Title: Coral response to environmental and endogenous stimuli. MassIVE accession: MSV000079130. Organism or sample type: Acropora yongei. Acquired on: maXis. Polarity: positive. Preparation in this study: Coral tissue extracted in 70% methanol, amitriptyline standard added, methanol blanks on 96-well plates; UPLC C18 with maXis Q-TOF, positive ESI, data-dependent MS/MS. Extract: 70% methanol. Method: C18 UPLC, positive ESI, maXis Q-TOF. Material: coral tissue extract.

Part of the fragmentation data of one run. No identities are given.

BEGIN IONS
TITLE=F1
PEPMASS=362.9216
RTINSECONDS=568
90.9775 20
122.9787 17
158.9630 77
161.0291 18
164.9084 15
179.1421 16
180.1496 12
207.0972 12
226.9494 100
295.9331 10
300.7903 10
303.2598 10
305.2106 14
316.3032 18
318.0541 10
320.2228 12
331.2384 12
334.1787 9
345.2707 14
360.3568 9
361.1809 13
361.2552 17
END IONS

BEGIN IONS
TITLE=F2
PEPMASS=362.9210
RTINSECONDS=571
90.9790 24
149.0219 25
158.9629 100
159.1152 23
159.9624 24
161.0364 7
173.0541 19
179.1431 22
191.1381 20
226.9516 21
230.0558 19
232.0618 21
233.0694 21
263.1941 6
278.8498 7
307.1498 19
307.2231 17
361.2438 21
END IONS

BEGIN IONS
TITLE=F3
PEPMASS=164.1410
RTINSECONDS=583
58.9742 8
91.0532 13
107.0733 11
120.0832 23
121.0870 13
122.0965 12
132.0769 9
134.0963 100
135.1038 92
136.0470 5
136.1076 33
145.0874 11
146.0936 11
147.0887 9
148.1101 15
149.1175 51
150.1163 9
END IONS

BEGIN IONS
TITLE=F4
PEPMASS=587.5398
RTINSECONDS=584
129.0549 16
158.9574 11
173.0806 14
200.9476 13
226.9523 32
227.1259 15
252.1295 12
317.8981 11
335.3440 14
336.9311 29
366.9071 10
403.9230 11
404.9099 13
453.0276 14
453.1589 13
456.8266 12
473.7871 14
498.9202 11
519.3011 12
548.2886 11
574.5375 16
587.5469 100
END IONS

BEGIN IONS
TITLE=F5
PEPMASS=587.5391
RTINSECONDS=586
129.9856 9
148.0532 9
158.9624 9
189.0200 10
189.1651 10
200.9486 11
217.0925 8
226.9527 23
227.9601 8
233.1515 12
265.9619 8
267.1089 8
298.9154 9
336.9271 8
337.9251 8
352.8703 9
373.3118 9
417.1296 9
451.0679 8
454.3198 9
551.3116 11
587.5455 100
END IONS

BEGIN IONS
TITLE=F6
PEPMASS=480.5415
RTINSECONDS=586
104.9942 11
113.1336 11
190.9236 13
200.9516 13
217.0426 11
242.2857 15
249.1486 15
251.1221 11
279.2555 4
343.1842 11
352.9525 10
395.1829 11
413.2707 10
420.3204 6
433.2046 4
441.3069 25
463.3785 8
474.8266 6
476.2501 6
478.5286 9
480.5484 100
END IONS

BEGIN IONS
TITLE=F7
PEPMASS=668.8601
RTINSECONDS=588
158.9632 24
163.0706 10
200.9552 14
226.9492 100
226.9844 10
243.9486 13
270.9832 13
303.1690 14
326.8875 13
328.9047 12
328.9417 11
353.1017 10
362.9264 28
364.9341 10
395.2141 11
430.9109 23
471.0262 14
480.8773 13
490.8682 13
498.8994 11
634.9048 12
666.6204 14
END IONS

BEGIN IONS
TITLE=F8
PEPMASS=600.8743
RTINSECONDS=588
158.9628 32
201.9709 17
226.9508 100
242.9240 30
249.1546 23
261.0513 15
262.8873 18
271.1241 18
294.9473 13
326.9055 20
327.9066 14
330.8936 15
332.9167 20
362.9288 22
363.9691 21
430.9454 16
462.8965 15
465.1060 20
465.3507 16
488.8705 14
553.2847 15
598.8965 16
END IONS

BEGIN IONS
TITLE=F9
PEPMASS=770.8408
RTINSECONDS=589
132.9818 8
158.9622 23
184.0723 9
185.0762 8
200.9608 8
226.9516 100
226.9850 10
265.1155 8
294.9385 10
301.1422 7
362.8504 8
362.9230 54
365.8628 7
430.7931 10
430.9153 38
442.2941 7
451.8755 8
472.8858 7
497.0808 8
556.7783 9
567.8825 8
628.8556 7
END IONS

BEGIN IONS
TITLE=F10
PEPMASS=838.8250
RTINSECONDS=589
158.9635 24
226.9523 100
242.9273 8
277.1477 8
294.9436 17
320.8710 10
362.9262 75
393.3020 11
416.8838 11
430.9112 63
431.9148 19
466.5272 12
480.5288 8
495.3918 8
497.3894 20
498.9057 36
499.8953 9
548.8611 8
566.8887 24
702.8790 16
727.5414 10
788.8427 9
END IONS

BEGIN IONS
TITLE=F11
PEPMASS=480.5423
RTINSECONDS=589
115.0744 60
191.1079 78
191.1822 45
200.9495 70
213.1084 60
223.0907 52
228.2727 51
242.2818 65
245.0754 40
281.1310 100
324.1805 45
329.1587 65
380.1837 75
445.2119 67
445.2833 44
476.6801 48
478.2456 70
478.3370 71
478.5329 39
END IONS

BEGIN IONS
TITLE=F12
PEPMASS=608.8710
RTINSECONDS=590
158.9622 24
197.9776 16
200.9522 59
226.9465 20
239.1270 15
265.9636 31
268.9496 12
285.2468 12
336.9274 100
337.9359 16
338.9464 16
362.9244 12
363.2977 19
378.9080 12
379.9469 12
404.9134 38
445.0228 12
446.9225 14
447.9075 12
472.8956 18
517.8726 17
607.2421 14
END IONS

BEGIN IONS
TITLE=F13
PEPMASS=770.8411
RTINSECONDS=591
90.9770 6
226.9508 100
227.9526 9
261.1186 6
274.8790 6
294.9355 21
321.8549 6
362.2698 6
362.9260 58
364.9262 6
403.2819 6
409.1782 6
430.9077 52
431.9146 6
443.1725 6
489.8958 7
498.8949 8
499.9191 6
531.4235 7
566.8921 5
593.8087 6
686.8879 6
END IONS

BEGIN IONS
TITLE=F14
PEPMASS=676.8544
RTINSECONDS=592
200.9496 33
226.9491 24
265.9629 28
270.9896 12
336.9271 100
338.2720 13
338.9275 14
362.9176 25
362.9482 24
385.6700 16
401.9403 13
404.9147 65
405.2827 14
405.9199 16
409.1379 13
430.9141 28
469.9336 13
471.2158 15
472.8981 46
511.9153 14
540.8922 14
674.8870 13
END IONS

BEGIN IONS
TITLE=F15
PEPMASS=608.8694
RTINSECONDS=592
90.9751 8
129.9866 8
158.9605 12
197.9801 8
200.9515 100
208.9105 9
226.9504 31
226.9842 9
263.1614 8
265.9576 21
270.9699 8
320.8560 8
321.2126 8
336.9253 18
358.9102 9
393.3012 7
420.1278 8
430.9120 13
442.8919 8
447.9175 7
516.7762 7
606.4109 8
END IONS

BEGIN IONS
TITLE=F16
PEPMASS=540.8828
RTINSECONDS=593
107.9633 14
129.9854 6
132.9884 5
133.9863 5
134.9997 7
158.9745 5
166.8251 5
197.9797 9
200.9507 100
201.9558 9
215.1290 6
226.9493 12
237.9863 6
265.9634 19
266.9750 6
269.8638 5
292.8591 5
378.9074 7
452.2471 5
538.2398 5
538.3367 5
538.8079 6
END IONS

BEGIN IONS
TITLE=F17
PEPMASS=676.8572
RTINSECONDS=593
158.9614 21
200.9530 34
201.9651 16
226.9501 40
242.9238 17
268.9460 17
270.9864 18
336.9233 85
337.9245 19
375.9343 17
388.8580 28
401.9333 17
404.9137 100
405.3388 18
407.2684 18
430.9225 32
469.9322 17
472.8373 17
472.9004 44
670.8039 17
673.8846 18
675.2854 17
END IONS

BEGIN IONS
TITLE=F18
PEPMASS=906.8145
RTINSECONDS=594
158.9626 18
226.9505 42
227.9543 8
294.9380 17
328.7763 10
362.9294 37
378.9084 8
430.9133 100
498.9008 27
499.9004 10
500.9018 10
514.8929 8
536.4605 8
566.8901 29
568.9269 12
598.8403 9
634.8851 15
645.4077 8
679.7628 9
714.8544 11
838.8515 11
870.7744 10
END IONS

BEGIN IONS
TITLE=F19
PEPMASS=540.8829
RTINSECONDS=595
129.9874 23
132.9888 10
133.1127 12
134.9996 12
140.9653 12
158.9624 30
173.0805 13
197.9818 12
200.9520 100
200.9995 10
226.9532 21
265.9654 11
266.9888 13
270.9789 8
307.1851 10
336.9323 16
337.0223 8
362.9227 10
441.3658 13
538.5723 18
539.2482 11
539.3361 8
END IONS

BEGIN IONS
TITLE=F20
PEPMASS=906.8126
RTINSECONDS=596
158.9636 30
175.9518 18
200.9486 20
226.9518 93
232.9062 18
294.9347 62
326.8998 23
336.9209 17
362.9279 55
364.9243 16
409.8489 16
430.9162 100
441.3050 24
498.8994 59
546.2086 17
565.4210 18
566.8887 31
634.8809 21
638.8383 17
643.8480 18
702.8483 23
838.8538 21
END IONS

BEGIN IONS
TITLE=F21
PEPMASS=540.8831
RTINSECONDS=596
129.9881 14
135.0046 15
137.0567 16
158.9664 17
200.9527 100
201.9552 10
202.9997 19
226.9533 23
238.9309 12
265.8298 19
277.1387 14
277.1751 16
289.1229 13
294.8598 15
325.1749 11
336.9355 11
378.9093 11
398.8720 15
471.3480 19
538.3210 15
538.5288 11
538.6166 10
END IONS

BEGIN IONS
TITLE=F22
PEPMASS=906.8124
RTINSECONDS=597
226.9512 72
240.1998 16
242.9155 12
244.9265 12
294.9386 23
362.9284 40
363.9268 22
378.8966 13
393.8951 12
430.9167 100
431.9199 19
442.2993 12
466.5465 14
488.8897 12
498.9007 65
499.9168 12
566.8898 28
566.9641 13
605.8941 12
634.8722 20
700.1713 15
902.7585 12
END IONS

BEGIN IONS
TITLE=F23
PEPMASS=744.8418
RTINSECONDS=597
200.9502 28
217.1047 16
226.9485 31
253.8802 16
265.9620 35
276.9297 21
295.9472 16
336.9271 32
362.9325 27
364.9354 19
375.9358 17
378.8896 19
404.9163 66
405.9186 16
415.2772 16
471.9266 19
472.9012 100
473.9004 23
474.9309 21
480.5405 19
702.8489 16
718.7449 16
END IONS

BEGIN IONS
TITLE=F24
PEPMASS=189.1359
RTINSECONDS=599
91.0570 10
101.9658 12
106.9034 15
115.0596 13
121.0881 4
134.0952 100
135.1030 29
136.0076 8
144.0776 14
149.1171 75
151.1299 10
159.0891 22
160.1463 5
173.1077 15
174.0873 11
174.1057 10
174.1293 9
175.1313 12
189.1351 5
END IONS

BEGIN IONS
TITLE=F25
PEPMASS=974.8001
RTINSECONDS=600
158.9677 17
176.9691 14
226.9514 100
228.9619 13
355.1733 16
362.9240 30
430.9146 65
431.9164 15
498.9005 21
500.9176 13
566.8903 29
621.8984 18
624.8698 13
634.8718 37
654.8151 15
702.8577 39
746.9783 14
767.7791 14
770.8956 13
806.8535 15
826.8445 14
838.8666 15
END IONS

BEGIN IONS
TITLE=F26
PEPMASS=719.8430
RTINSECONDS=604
129.9854 15
158.9645 15
200.9513 24
226.9495 100
242.9394 17
242.9704 14
243.9414 17
294.9378 24
310.9319 27
351.1708 16
359.2423 15
360.3257 15
362.9239 31
372.2507 19
378.9116 46
393.2918 15
396.1363 15
434.3811 20
447.2628 16
488.8744 17
547.4671 14
566.8957 19
END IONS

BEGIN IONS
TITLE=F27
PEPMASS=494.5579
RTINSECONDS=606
137.1330 7
156.9412 6
157.1333 5
167.0670 6
200.9522 5
216.9205 6
225.0279 4
226.9482 7
233.0967 6
235.1339 8
242.2823 7
247.2016 5
268.9529 5
270.3151 5
289.1456 4
402.3200 5
409.2231 4
419.2315 5
492.2957 4
492.3664 4
492.5533 11
494.5643 100
END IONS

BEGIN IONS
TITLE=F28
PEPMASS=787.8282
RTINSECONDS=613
107.9697 16
158.9654 45
184.0751 30
202.9508 15
226.9499 100
228.9497 17
242.9117 14
255.9353 16
310.9214 28
336.9123 15
378.9148 14
380.8901 14
415.2113 17
418.9504 17
430.9109 16
446.9126 31
447.8977 23
451.1565 18
486.9059 19
498.8848 16
513.2364 17
572.8110 17
END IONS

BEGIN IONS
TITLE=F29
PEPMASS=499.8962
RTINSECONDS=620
121.0139 6
129.9860 7
158.9645 100
159.9604 5
164.9445 5
176.9695 5
178.9846 6
181.0861 5
197.9923 6
222.9675 7
226.9516 62
231.0571 6
299.1434 5
308.1597 6
320.8862 5
368.0750 6
394.2984 5
423.1948 5
436.2391 6
439.2579 5
496.5864 14
497.5765 17
END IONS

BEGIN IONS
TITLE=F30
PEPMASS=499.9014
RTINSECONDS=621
90.9754 5
129.9900 7
158.9643 100
184.8893 6
193.0854 8
216.9164 7
226.9505 64
227.9548 17
228.9617 8
252.8817 7
294.9338 13
298.9117 7
308.0013 6
434.3275 6
434.9167 8
452.3068 6
464.7587 6
468.3480 6
496.5651 6
497.3494 8
497.5711 7
497.6042 5
END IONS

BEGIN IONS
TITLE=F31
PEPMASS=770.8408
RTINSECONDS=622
158.9641 14
226.9505 100
274.1273 6
294.9393 8
295.9466 5
349.1969 5
362.9257 56
367.2033 6
398.2144 5
430.9145 53
431.9114 6
439.1515 6
494.5717 6
495.5725 6
498.8965 6
499.9062 6
566.8875 8
566.9225 6
701.3854 6
702.8501 6
708.8207 10
767.9427 5
END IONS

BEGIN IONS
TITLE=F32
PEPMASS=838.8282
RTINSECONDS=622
147.1728 8
150.1281 7
158.9601 26
226.9507 66
294.9370 17
362.9239 63
362.9862 8
363.9254 11
420.8804 8
429.8717 8
430.9135 100
430.9676 15
431.9215 14
446.9008 8
494.5678 7
498.8985 16
499.0119 7
499.9370 8
566.8854 17
567.8804 8
570.8780 8
702.8891 8
END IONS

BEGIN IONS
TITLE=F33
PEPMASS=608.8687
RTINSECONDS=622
200.9498 100
226.9481 73
243.9390 18
265.9592 45
270.9717 16
294.9471 20
311.9339 31
333.9433 19
336.9265 97
402.9475 18
404.9125 33
430.9223 20
444.9886 15
451.8958 19
469.9122 24
472.9014 16
515.9045 18
576.3737 20
583.8781 19
605.4166 20
606.3537 17
606.4061 15
END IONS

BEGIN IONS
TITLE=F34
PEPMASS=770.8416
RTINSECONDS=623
150.1259 7
158.9632 20
160.9682 8
226.9513 100
227.1435 6
227.9527 16
265.9682 6
273.1500 6
294.9394 16
336.9269 6
350.1873 7
362.9272 84
363.9305 7
420.8916 6
430.9147 49
488.3474 6
498.8437 7
498.9087 7
566.9012 8
634.8634 6
634.8995 6
751.1553 7
END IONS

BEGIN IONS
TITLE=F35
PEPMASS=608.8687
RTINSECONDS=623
129.9901 15
135.0090 12
158.9623 24
196.0976 12
200.9505 100
226.9528 13
228.9617 18
243.9457 11
245.1096 15
252.8753 14
265.9673 25
268.9443 14
284.1219 12
335.1503 11
336.9320 21
362.9230 16
384.1401 11
513.2544 11
522.0202 11
596.8251 12
606.4511 11
606.8727 14
END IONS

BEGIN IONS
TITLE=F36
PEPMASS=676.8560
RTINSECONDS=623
158.9677 18
200.9497 39
204.0011 19
226.9527 82
227.9510 15
265.9656 30
268.9333 17
310.9107 15
336.9224 32
338.9574 16
362.9277 41
363.9163 16
401.9370 23
404.9172 44
445.3881 15
447.9117 16
469.9258 13
472.8966 100
475.0042 19
498.8951 15
611.3915 16
650.8230 15
END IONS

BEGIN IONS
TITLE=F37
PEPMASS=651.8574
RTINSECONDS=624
106.9526 12
129.9855 15
158.9617 18
176.9557 12
200.9485 25
203.0245 12
226.9496 100
232.9023 11
242.9282 22
243.9439 15
294.9406 12
310.9305 25
311.9310 12
333.9564 12
336.9302 13
369.2622 14
379.9094 13
385.2721 12
446.9014 11
556.8015 12
594.0812 19
649.4393 12
END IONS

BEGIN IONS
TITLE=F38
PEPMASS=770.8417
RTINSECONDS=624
158.8844 9
158.9650 20
213.1432 9
226.9510 100
228.9497 8
265.9603 16
270.9835 9
294.9401 56
296.9366 9
362.9252 70
409.2795 9
430.9135 65
430.9593 9
431.9154 11
437.8769 8
450.8986 10
494.5724 10
495.5688 9
498.8887 11
514.8878 9
558.4933 8
566.8965 12
END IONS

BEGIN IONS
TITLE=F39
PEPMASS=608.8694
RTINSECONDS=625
129.9878 14
132.9886 13
133.9796 12
158.9633 23
197.0882 11
200.9510 100
226.9489 34
265.9640 29
298.0076 15
336.9278 74
336.9890 11
338.0091 12
339.1333 11
362.9201 17
401.9427 25
402.2721 13
404.9138 39
406.9504 14
431.9089 11
472.8856 21
514.7885 11
605.4028 12
END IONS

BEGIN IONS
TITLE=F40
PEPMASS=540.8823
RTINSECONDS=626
134.9998 14
158.9648 14
178.9096 18
197.9750 20
200.9513 100
201.9485 17
221.9725 15
226.9484 41
252.8786 19
265.9588 11
294.8691 10
303.0620 14
310.9214 13
312.9248 11
336.9308 15
338.9136 11
340.9023 14
362.9301 17
411.1339 14
435.2700 10
452.2903 15
539.2756 11
END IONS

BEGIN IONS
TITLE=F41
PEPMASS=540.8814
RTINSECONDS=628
129.9888 15
158.9655 11
174.9393 12
197.9729 13
200.9519 100
216.9405 14
221.9700 17
226.8832 11
226.9517 11
235.1619 12
239.0291 16
243.9650 19
265.9737 17
269.9597 11
273.0356 13
278.1896 14
310.9220 9
333.2302 17
442.8770 10
472.7397 13
502.4920 14
538.5992 15
END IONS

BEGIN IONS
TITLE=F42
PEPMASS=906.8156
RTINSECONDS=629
129.9879 13
200.9542 14
226.9502 88
227.9632 15
284.9143 12
294.9414 33
336.9408 16
354.9107 18
362.9249 88
368.1007 14
430.9142 100
472.9080 15
498.9013 90
499.8958 20
502.8301 14
558.8606 19
566.8857 68
567.8897 18
569.8953 13
634.8805 13
659.4113 14
702.8652 12
END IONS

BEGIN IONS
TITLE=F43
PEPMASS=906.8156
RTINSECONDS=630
226.9502 54
227.9600 7
241.1098 8
294.9348 14
295.9463 7
362.9207 62
430.9139 100
431.9240 9
432.9185 8
464.8874 10
498.9068 27
566.8956 12
567.9011 7
634.8846 19
635.8814 12
639.0873 8
640.8292 7
762.8342 7
770.8527 14
771.8587 10
772.8487 8
838.8137 8
END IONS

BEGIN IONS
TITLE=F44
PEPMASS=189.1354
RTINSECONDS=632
108.0834 12
117.0704 20
132.0835 18
133.0918 17
134.0970 100
135.0976 29
145.0943 12
146.0981 12
147.0884 12
148.1075 13
149.0402 13
149.1188 56
150.1233 21
151.0929 7
158.0926 17
159.1076 13
160.1098 18
173.1115 14
174.1263 14
175.1046 16
END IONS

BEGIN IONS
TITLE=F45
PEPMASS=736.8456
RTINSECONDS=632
135.0019 22
158.9650 19
200.9455 17
226.9513 100
227.9509 15
261.1349 21
294.9377 47
354.8878 23
362.9243 42
378.9038 17
404.9127 18
420.8831 19
430.9097 26
463.8837 19
498.8918 35
501.0148 22
505.1750 19
530.8323 15
530.8937 21
536.8652 17
554.0620 21
703.8758 22
END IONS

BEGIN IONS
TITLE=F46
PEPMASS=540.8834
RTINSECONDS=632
123.0447 14
129.9874 37
132.9798 13
135.0089 15
158.9647 31
160.9681 13
178.0957 11
197.9775 21
200.9541 100
201.9652 17
204.0558 11
226.9544 16
243.9611 14
268.9461 10
294.9337 17
301.2075 13
336.9121 14
338.2943 12
339.1514 13
391.2874 11
502.4896 14
538.8821 15
END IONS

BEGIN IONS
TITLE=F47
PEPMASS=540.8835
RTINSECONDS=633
123.0447 25
124.9616 13
130.9948 25
135.0034 21
158.9620 11
159.9648 15
197.9775 16
200.9517 100
226.9529 22
265.9580 18
266.9646 35
283.2644 16
294.9405 11
336.9194 13
337.0326 14
346.8211 16
383.0991 18
424.3197 15
441.2144 11
464.8657 11
502.4858 11
538.5634 18
END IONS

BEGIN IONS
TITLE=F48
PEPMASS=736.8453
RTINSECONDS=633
226.9528 100
283.1028 19
294.9402 73
334.9242 18
362.9234 17
394.8818 14
430.9178 50
431.9219 16
447.9029 31
464.8667 20
468.8863 16
469.8047 16
494.5632 14
495.8475 16
498.8996 23
530.8598 17
598.8391 14
601.0303 15
601.2180 17
634.8803 17
634.9331 15
702.8643 19
END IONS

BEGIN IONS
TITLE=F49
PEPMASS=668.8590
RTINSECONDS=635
129.9878 15
176.9742 17
177.0854 14
197.9733 19
226.9514 100
227.9511 15
269.9395 20
279.1490 18
294.9422 24
345.9881 14
363.9164 18
430.9152 23
446.8931 20
447.9202 17
473.9206 15
498.8987 25
537.8760 15
540.8663 15
566.8895 17
634.8685 27
635.8568 14
666.5029 14
END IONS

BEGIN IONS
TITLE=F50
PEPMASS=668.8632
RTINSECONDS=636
200.9512 18
226.9489 100
228.9555 17
243.9393 27
294.9492 20
311.9359 21
328.9272 17
336.9335 20
352.8961 25
362.9247 63
395.2853 19
430.9121 29
431.9251 19
462.8758 18
463.8951 22
465.1919 19
488.8748 18
498.9022 36
509.1638 21
515.8813 19
634.8651 28
666.5485 18
END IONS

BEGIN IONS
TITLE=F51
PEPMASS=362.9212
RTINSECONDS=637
90.9772 80
158.9664 100
159.1078 11
179.1486 21
205.1171 21
214.0450 28
226.9499 100
226.9727 10
226.9937 17
230.0626 55
232.0579 31
234.7527 10
240.0533 24
241.0575 24
242.1402 26
260.9680 12
305.1339 32
321.2383 22
331.2635 20
332.2059 31
344.2395 23
END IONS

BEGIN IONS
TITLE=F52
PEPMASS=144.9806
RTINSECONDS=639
103.9559 30
105.0575 11
105.9552 24
121.9661 100
123.9643 37
123.9916 9
131.9635 68
132.9636 14
133.9613 13
END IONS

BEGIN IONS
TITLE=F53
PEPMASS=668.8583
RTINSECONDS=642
158.9610 32
191.1195 13
200.9520 13
225.1033 15
226.9505 100
230.9361 13
294.9398 25
296.9822 13
326.8995 14
337.9224 14
362.9279 58
364.9280 14
430.9157 46
431.9177 13
432.9449 21
498.9043 14
566.8917 18
568.8948 14
605.9190 15
634.8601 18
664.8361 16
666.5100 13
END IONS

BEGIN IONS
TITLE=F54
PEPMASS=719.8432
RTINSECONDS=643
90.9809 19
158.9653 27
200.9518 14
226.9526 100
227.9600 13
242.9215 26
243.9263 15
265.9515 13
294.9293 17
310.9106 13
310.9668 15
336.9330 18
354.9330 15
375.9309 14
378.9026 14
393.2860 13
428.7630 14
430.9164 25
446.9140 30
515.8907 14
536.2109 14
540.8777 15
END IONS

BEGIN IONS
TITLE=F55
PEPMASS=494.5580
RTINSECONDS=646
90.9808 3
129.9854 5
158.9593 8
197.9858 5
220.9356 6
226.9502 5
231.0531 4
232.0615 5
239.1236 6
242.2834 5
291.1113 4
299.1317 6
301.1486 5
319.2860 4
327.9605 5
363.1493 5
379.2484 5
381.2898 5
418.0501 4
450.1842 4
463.9220 4
494.5645 100
END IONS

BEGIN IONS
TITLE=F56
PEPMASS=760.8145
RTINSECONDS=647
158.9698 13
184.0724 17
200.9483 15
216.9226 36
226.9494 100
235.1305 14
243.9392 14
268.9492 14
352.8975 33
355.0413 14
395.8987 17
417.4319 15
418.9214 17
420.8860 30
421.9124 19
430.9094 27
446.9008 15
485.2161 15
486.9712 15
495.5460 15
556.8666 14
678.8949 16
END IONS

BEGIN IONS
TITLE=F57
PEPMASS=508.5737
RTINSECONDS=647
107.9654 16
121.0615 12
129.9877 12
158.9645 14
168.0741 18
197.9802 21
200.9482 12
203.0668 17
226.9523 46
243.9454 16
249.9498 19
252.8718 15
270.3152 16
301.2142 21
353.1202 11
393.1869 10
439.2767 12
441.2895 13
506.2936 11
506.3653 18
506.4235 11
508.5739 100
END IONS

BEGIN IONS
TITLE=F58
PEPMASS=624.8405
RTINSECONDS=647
158.9658 26
178.0983 16
200.9486 14
216.9214 55
218.9184 19
226.9503 100
243.9392 15
294.9403 14
311.3105 14
321.9372 15
326.9269 16
336.9290 13
346.2319 18
352.8937 18
352.9370 17
363.9348 19
366.8983 15
383.1690 14
404.9303 16
436.9190 15
520.4565 16
590.8737 14
END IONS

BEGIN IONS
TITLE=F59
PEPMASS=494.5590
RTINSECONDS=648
44.9589 4
158.9639 11
226.9516 19
249.1579 5
271.3177 6
348.1458 6
357.1421 10
370.1768 3
371.1653 5
385.1784 3
401.7335 5
407.2610 2
415.3573 6
432.3268 6
488.7697 3
489.2758 3
490.7163 2
491.6558 5
492.3356 5
492.5608 5
494.5649 100
END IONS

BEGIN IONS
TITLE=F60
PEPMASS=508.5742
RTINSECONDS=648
158.9619 14
159.9624 7
197.9706 15
226.9467 12
227.9541 16
240.1992 14
242.9552 15
295.1458 15
330.9012 11
335.1904 10
338.1409 13
340.1052 7
369.1781 12
371.0580 11
371.1538 11
381.7528 9
389.1844 14
425.3414 16
438.2393 10
441.3318 16
501.8218 7
508.5774 100
END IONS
